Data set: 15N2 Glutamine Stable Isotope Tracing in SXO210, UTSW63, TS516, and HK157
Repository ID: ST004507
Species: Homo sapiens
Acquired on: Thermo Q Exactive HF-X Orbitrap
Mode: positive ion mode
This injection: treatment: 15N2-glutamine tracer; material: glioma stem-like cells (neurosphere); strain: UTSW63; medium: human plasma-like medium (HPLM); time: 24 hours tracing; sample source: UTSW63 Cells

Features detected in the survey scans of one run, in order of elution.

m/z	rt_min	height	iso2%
177.086	10.45	7.7e4	-
220.915	10.45	6.5e4	-
310.200	10.45	5.5e4	-
378.056	10.45	4.9e4	-
518.758	10.45	4.5e4	-
262.110	10.45	4.2e4	-
160.910	10.45	3.9e4	-
167.996	10.45	3.9e4	-
194.102	10.45	3.7e4	-
164.091	10.45	3.7e4	-
134.044	10.45	3.7e4	-
472.974	10.45	3.4e4	-
182.890	10.45	3.2e4	-
89.034	10.45	2.5e4	-
300.860	10.45	2.4e4	-
306.851	10.45	2.3e4	-
246.923	10.45	2.2e4	-
281.050	10.45	2.2e4	-
354.772	10.45	2.2e4	-
92.057	10.45	2.1e4	-
157.097	10.45	2.0e4	-
136.061	10.47	2.2e5	-
338.798	10.47	6.7e4	-
358.871	10.47	6.3e4	-
129.065	10.47	5.6e4	-
236.889	10.47	5.2e4	-
315.067	10.47	4.4e4	-
220.886	10.47	4.3e4	-
212.841	10.47	3.8e4	-
97.076	10.47	3.7e4	-
341.016	10.47	3.6e4	-
236.860	10.47	3.6e4	-
332.056	10.47	3.0e4	-
115.094	10.47	2.9e4	-
371.117	10.47	2.3e4	-
588.801	10.47	2.2e4	-
185.050	10.47	2.2e4	-
204.097	10.47	2.1e4	-
224.833	10.49	6.5e4	-
213.159	10.49	3.8e4	-
